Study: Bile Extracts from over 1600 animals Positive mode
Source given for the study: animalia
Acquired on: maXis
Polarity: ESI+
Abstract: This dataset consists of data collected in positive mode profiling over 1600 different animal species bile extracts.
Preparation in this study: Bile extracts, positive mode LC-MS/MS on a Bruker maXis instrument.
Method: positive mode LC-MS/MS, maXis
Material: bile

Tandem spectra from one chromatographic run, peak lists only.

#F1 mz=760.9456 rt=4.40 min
strong (>30%): 184.073 464.282 465.286 522.283
medium (5-30%): 466.278 480.271 482.292 486.264 504.274 505.280 523.290 524.284
weak (<5%): 483.297 487.265

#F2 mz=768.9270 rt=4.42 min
strong (>30%): 464.281
medium (5-30%): 339.270 465.285 466.281 482.294 502.237 522.291
weak (<5%): 201.164

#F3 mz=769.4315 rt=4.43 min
strong (>30%): 464.281
medium (5-30%): 339.264 465.284 466.285 482.287 502.226 522.286
weak (<5%): 201.161

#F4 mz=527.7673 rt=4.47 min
strong (>30%): 464.282 518.201 519.205
medium (5-30%): 126.020 175.146 201.164 208.064 215.179 339.267 465.281 516.198 520.204
weak (<5%): 161.132 302.138 321.253 340.272 466.283

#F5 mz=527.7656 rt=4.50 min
strong (>30%): 464.282 518.203 519.205
medium (5-30%): 126.022 175.147 201.164 208.063 215.175 339.268 465.284 466.281 516.200 520.196
weak (<5%): 161.133 517.208

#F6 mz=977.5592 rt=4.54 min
strong (>30%): 464.281 478.260
medium (5-30%): 335.237 353.246 460.249 465.285 466.281 479.265 480.265 482.290

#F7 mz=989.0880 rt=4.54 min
strong (>30%): 464.280 465.286 478.261 482.291
medium (5-30%): 466.281 479.263 480.266 483.295 500.302
weak (<5%): 484.290 501.299

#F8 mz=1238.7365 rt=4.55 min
strong (>30%): 464.282 478.262 482.292 500.305 999.603
medium (5-30%): 464.192 465.281 466.279 479.265 483.295 484.299 501.308 981.591 1000.612 1001.600 1002.608
weak (<5%): 502.289 977.542

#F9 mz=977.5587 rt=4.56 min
strong (>30%): 464.281 478.261
medium (5-30%): 335.240 353.245 460.254 465.283 479.264 480.258
weak (<5%): 466.287 482.291

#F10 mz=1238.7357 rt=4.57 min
strong (>30%): 464.283 465.281 482.295 500.306 999.603
medium (5-30%): 466.276 478.259 479.259 483.294 484.291 501.295 502.305 981.578 999.448 1000.601 1001.607 1002.609

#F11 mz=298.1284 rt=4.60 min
strong (>30%): 161.131 197.950 215.960
medium (5-30%): 107.085 121.100 133.105 149.135 157.096 162.141 171.124 173.138 197.921 213.945 213.964 216.972 217.960 253.199 254.191 255.206 279.998

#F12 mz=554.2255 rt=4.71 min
strong (>30%): 518.202 519.204 536.211
medium (5-30%): 343.268 500.161 502.171 503.177 516.189 517.196 518.096 519.151 520.190 521.210 534.221 537.216 538.213 554.221
weak (<5%): 239.182 343.236 501.136 504.185

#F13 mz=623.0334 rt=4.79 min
strong (>30%): 477.989 540.007 558.016 623.033
medium (5-30%): 271.205 287.950 289.942 331.949 351.956 353.957 393.970 413.973 415.975 455.987 457.981 475.996 541.008
weak (<5%): 290.926 291.942 329.958 373.964 478.984

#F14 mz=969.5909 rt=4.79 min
strong (>30%): 464.282
medium (5-30%): 452.283 453.287 465.282 466.283 482.297
weak (<5%): 339.268

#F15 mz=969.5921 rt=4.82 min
strong (>30%): 464.283
medium (5-30%): 452.279 465.285 466.283 474.261 478.259 479.270 480.273 482.289 492.274
weak (<5%): 453.277

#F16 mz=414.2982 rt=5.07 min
strong (>30%): 414.296
medium (5-30%): 105.073 147.119 159.119 161.132 163.149 173.127 175.115 177.122 177.171 187.147 189.163 201.164 211.116 213.165 215.157 246.166 271.191 321.256 340.063 356.293 367.238

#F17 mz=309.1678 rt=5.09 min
strong (>30%): 149.022 163.039
medium (5-30%): 133.024 135.045 149.998 150.023 159.111 164.045 253.199
weak (<5%): 110.056 113.117 171.124 181.107 183.073 243.059

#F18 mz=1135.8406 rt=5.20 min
strong (>30%): 343.261
medium (5-30%): 184.076 325.237 343.194 344.269 345.291 361.263 361.292 464.292 480.254 538.265 594.223 622.026
weak (<5%): 184.046 199.017 401.341 529.281 726.332

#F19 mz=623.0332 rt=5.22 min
strong (>30%): 477.989 540.006 558.017 623.033
medium (5-30%): 287.947 289.942 329.950 331.954 351.959 353.948 393.966 413.977 415.970 455.987 457.984 475.994 478.986 520.217 538.225 541.006
weak (<5%): 333.952 373.963

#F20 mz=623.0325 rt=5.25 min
strong (>30%): 477.988 540.005 558.017 623.034
medium (5-30%): 289.942 331.955 351.959 393.970 413.973 415.972 455.988 457.980 475.996 520.217 538.228 539.234 541.010 556.240
weak (<5%): 311.947 353.957 373.964 478.981

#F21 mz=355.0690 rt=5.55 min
strong (>30%): 149.024 163.039
medium (5-30%): 164.042 229.196 268.979 285.011
weak (<5%): 148.990 150.031 162.995 163.073

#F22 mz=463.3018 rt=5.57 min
strong (>30%): 271.204
medium (5-30%): 107.088 145.100 147.115 159.118 253.193 254.199 272.208 289.215
weak (<5%): 157.099 173.133

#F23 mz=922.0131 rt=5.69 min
strong (>30%): 922.011
medium (5-30%): 184.070
weak (<5%): 114.066 117.072 219.201 235.201 255.204 282.266 313.160 337.277 341.942 361.252 361.283 437.291 464.214 531.261 677.975 693.296 763.167 769.225 789.990 919.346

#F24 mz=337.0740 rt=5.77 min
strong (>30%): 149.023 163.040
medium (5-30%): 123.098 131.091 133.030 147.117 149.064 164.043 225.050 227.041 228.040 234.146 238.114 249.907 299.069

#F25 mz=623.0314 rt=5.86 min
strong (>30%): 477.988 540.005 558.019 623.032
medium (5-30%): 125.993 289.948 291.938 331.953 351.955 353.958 393.969 395.971 413.975 415.971 455.984 457.975 475.994 541.007
weak (<5%): 329.957 333.951 478.988 559.016

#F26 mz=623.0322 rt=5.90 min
strong (>30%): 477.992 540.004 558.015 623.030
medium (5-30%): 289.940 290.926 331.949 351.957 393.968 413.977 415.973 455.986 457.978 475.995 478.982 539.872 541.008 557.279
weak (<5%): 333.951 395.965 559.016 575.292

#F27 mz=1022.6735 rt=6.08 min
strong (>30%): 522.353
medium (5-30%): 104.107 184.073 425.336 443.349 523.357
weak (<5%): 504.345 524.361

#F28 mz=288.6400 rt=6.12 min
strong (>30%): 214.943 240.093 256.004 270.967 274.014
medium (5-30%): 95.085 104.095 104.111 124.999 131.973 181.023 184.076 188.924 190.963 203.181 205.021 212.943 237.993 240.963 252.954 254.002 257.005

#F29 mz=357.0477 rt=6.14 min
strong (>30%): 342.996 343.997
medium (5-30%): 267.007 268.976 285.007 324.988 325.980 341.013 344.993
weak (<5%): 303.023 342.023

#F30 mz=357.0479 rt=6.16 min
strong (>30%): 342.996
medium (5-30%): 268.977 285.008 324.987 325.989 341.015 343.994 344.998
weak (<5%): 107.088 287.002 326.982

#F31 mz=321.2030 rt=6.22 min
strong (>30%): 321.207
medium (5-30%): 96.078 209.071 231.110 244.856
weak (<5%): 134.988 198.005 201.165 215.091 239.091 319.323

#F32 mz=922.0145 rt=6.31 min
strong (>30%): 922.005
medium (5-30%): 184.073
weak (<5%): 142.933 184.048 301.092 301.143 325.005 381.294 447.296 450.128 478.336 487.278 603.564 677.978

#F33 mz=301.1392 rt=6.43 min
strong (>30%): 184.072 266.997 283.032 284.033 299.060
medium (5-30%): 104.110 149.016 167.019 190.961 198.957 216.981 228.975 246.979 248.985 267.991 281.044 282.968 285.022 298.982 299.163 301.142
weak (<5%): 185.077

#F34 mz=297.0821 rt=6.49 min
strong (>30%): 225.042 266.999 283.030
medium (5-30%): 207.033 213.960 226.046 227.020 248.990 265.018 267.998 269.000 281.049 282.049 284.032 285.021

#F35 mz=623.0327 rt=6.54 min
strong (>30%): 477.988 540.006 558.014 623.032
medium (5-30%): 269.937 289.942 290.928 331.954 351.960 373.965 393.972 395.961 413.976 415.973 455.986 457.986 475.993 478.975 539.860 541.012
weak (<5%): 329.954 371.970

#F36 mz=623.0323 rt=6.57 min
strong (>30%): 477.988 540.006 558.019 623.034
medium (5-30%): 269.938 274.926 287.947 289.943 323.220 331.953 333.948 351.958 393.969 395.965 413.975 415.972 455.989 457.977 475.996 539.923 541.006
weak (<5%): 290.926

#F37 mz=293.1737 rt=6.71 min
strong (>30%): 149.024 163.040
medium (5-30%): 121.029 135.045 164.041

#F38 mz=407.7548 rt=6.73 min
strong (>30%): 163.016 184.072 335.176 337.182 343.188 355.192 361.207 376.334
medium (5-30%): 124.995 223.062 225.039 240.101 299.056 329.173 331.228 333.150 335.100 347.179 353.173 354.189 356.187 377.336

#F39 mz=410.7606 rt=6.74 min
strong (>30%): 343.192 344.200 361.207
medium (5-30%): 123.117 125.002 163.016 184.068 313.214 319.198 337.209 338.203 339.216 355.197 356.200 362.215 376.294 376.333 377.319 383.208 384.206 385.178 409.229

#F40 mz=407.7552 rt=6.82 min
strong (>30%): 163.016 343.196 355.190
medium (5-30%): 125.000 181.031 184.066 223.060 252.953 255.067 327.165 333.147 335.164 336.172 337.182 353.175 354.183 356.179 361.154 361.209 374.314 376.329 405.343

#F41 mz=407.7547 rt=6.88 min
strong (>30%): 335.169 343.194 355.191 356.194
medium (5-30%): 95.081 163.015 181.018 184.062 184.080 223.060 255.074 285.013 330.039 333.148 336.170 337.178 353.170 361.178 361.204 376.317 376.337 377.339

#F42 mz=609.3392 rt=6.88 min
strong (>30%): 609.337
medium (5-30%): 607.336
weak (<5%): 121.063 184.075 188.982 250.153 283.238 299.152 301.128 304.182 321.220 329.257 331.082 343.184 359.154 373.220 478.331 479.326 486.267 506.364 534.181 607.033

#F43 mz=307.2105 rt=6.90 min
strong (>30%): 155.021 163.040 171.013
medium (5-30%): 121.012 135.033 137.006 148.997 149.027 153.007 154.995 156.020 157.010 164.047 172.017 173.005 185.132 223.115 239.112
weak (<5%): 138.009 152.987 154.004

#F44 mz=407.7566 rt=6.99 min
strong (>30%): 335.170 343.192 355.191
medium (5-30%): 124.999 163.012 184.068 239.241 240.102 255.061 255.983 327.157 333.149 336.167 337.185 344.160 347.187 353.165 353.184 354.173 356.191 361.210 374.308

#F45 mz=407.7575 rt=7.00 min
strong (>30%): 163.016 335.169 343.195 355.190
medium (5-30%): 125.001 181.032 184.070 189.003 201.017 256.004 307.133 331.135 333.153 336.171 337.174 350.310 353.177 354.186 356.202 361.201 374.305 376.309

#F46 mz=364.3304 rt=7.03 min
strong (>30%): 364.331
medium (5-30%): 126.066 139.075
weak (<5%): 97.103 107.084 124.050 127.072 135.119 152.085 159.006 181.087 183.104 191.160 192.176 230.773 294.319 295.323 335.201 336.339 337.326 362.292 362.322

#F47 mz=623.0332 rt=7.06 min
strong (>30%): 477.990 540.005 623.029
medium (5-30%): 267.940 287.947 289.938 331.958 333.950 351.954 353.959 373.969 393.968 395.963 413.973 415.973 455.985 457.975 475.996 478.982 541.011 558.015 559.018

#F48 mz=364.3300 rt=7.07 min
strong (>30%): 364.331
medium (5-30%): 126.067 139.074
weak (<5%): 109.101 124.051 139.051 140.077 141.089 149.076 160.084 177.009 184.073 195.136 253.096 292.289 294.272 294.314 317.124 334.302 336.341 362.258 362.320

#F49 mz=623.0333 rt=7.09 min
strong (>30%): 477.990 540.004 558.020 623.029
medium (5-30%): 269.938 289.938 290.926 291.939 331.948 333.940 351.964 353.953 373.962 391.970 393.969 395.964 413.972 415.967 455.985 457.984 475.988 541.008

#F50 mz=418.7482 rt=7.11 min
strong (>30%): 124.998 163.013 335.163 359.025 359.165
medium (5-30%): 175.027 181.022 184.073 227.036 229.040 256.008 333.143 333.162 336.163 342.993 353.174 355.192 357.154 358.160 360.026 360.168 361.025

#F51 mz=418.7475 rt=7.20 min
strong (>30%): 163.018 335.166 359.166
medium (5-30%): 104.111 124.997 178.984 180.981 181.019 184.068 213.040 229.070 333.145 336.172 339.229 351.161 353.175 355.186 357.167 358.155 359.036 360.168 375.215

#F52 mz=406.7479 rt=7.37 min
strong (>30%): 163.011 333.153 335.166 355.190
medium (5-30%): 95.084 125.001 181.027 184.070 189.004 255.071 256.001 283.111 330.037 334.158 336.172 337.181 347.186 351.162 353.185 354.178 356.196 359.168

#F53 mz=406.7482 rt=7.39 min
strong (>30%): 163.015 333.153 335.165 353.179 355.189
medium (5-30%): 124.997 181.029 184.071 201.020 227.036 241.051 243.077 255.071 255.997 327.159 329.168 331.139 334.156 336.163 337.167 351.161 354.180

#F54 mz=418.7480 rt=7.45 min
strong (>30%): 163.016 184.074 333.151 335.164 359.169 360.165
medium (5-30%): 124.999 178.985 181.024 241.049 334.159 336.169 339.218 351.153 353.122 353.174 355.137 355.196 357.157 358.150 359.012 375.216

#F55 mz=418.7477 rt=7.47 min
strong (>30%): 163.015 184.072 333.135 335.163 353.175 359.163
medium (5-30%): 125.001 178.982 181.027 183.003 201.015 256.007 294.111 334.140 336.162 337.177 351.152 355.136 355.186 357.168 360.163 361.173

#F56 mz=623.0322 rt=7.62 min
strong (>30%): 477.989 540.005 558.018 623.034
medium (5-30%): 287.950 289.946 291.942 329.961 331.948 351.960 353.964 354.935 393.969 395.963 413.979 415.978 455.987 457.974 475.996 478.989 541.002 559.024

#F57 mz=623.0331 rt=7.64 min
strong (>30%): 477.989 540.007 558.015 623.030
medium (5-30%): 125.991 204.977 289.941 290.929 329.965 331.950 351.959 393.965 413.976 414.965 415.971 455.988 457.987 475.996 478.988 541.008 621.095
weak (<5%): 395.972

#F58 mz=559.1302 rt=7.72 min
strong (>30%): 559.129
medium (5-30%): 301.058
weak (<5%): 223.065 224.063 225.044 226.043 227.041 285.004 286.013 287.006 299.064 300.066 302.057 303.014 305.023 355.070 356.061 357.067 358.064 359.065 359.175 478.335

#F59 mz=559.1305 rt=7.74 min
strong (>30%): 559.129
medium (5-30%): 225.045
weak (<5%): 223.061 224.060 226.045 227.041 228.021 285.002 286.011 287.006 288.006 299.061 300.061 301.057 302.059 303.000 303.053 305.016 355.056 356.054 357.066 358.069

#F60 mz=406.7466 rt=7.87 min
strong (>30%): 163.014 335.165
medium (5-30%): 124.998 181.029 184.076 255.066 331.134 333.149 334.159 336.167 347.185 351.155 353.176 354.173 355.196 356.195
weak (<5%): 185.078 255.997 327.158 337.187

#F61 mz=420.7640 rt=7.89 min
strong (>30%): 124.999 335.166
medium (5-30%): 163.017 178.978 181.029 184.073 189.001 240.106 255.999 283.102 292.119 331.133 333.140 333.167 334.173 336.155 337.181 351.140 353.174 355.183 359.168 419.248

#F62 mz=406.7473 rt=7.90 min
strong (>30%): 335.165
medium (5-30%): 124.999 163.017 181.026 184.069 240.100 255.067 327.164 331.143 333.154 334.150 336.167 337.161 347.182 351.153 352.164 353.174 354.177 355.185
weak (<5%): 109.102 256.010 356.193

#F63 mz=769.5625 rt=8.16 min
strong (>30%): 184.073
medium (5-30%): 146.981 185.076 627.532 721.476 758.574
weak (<5%): 164.007 628.537
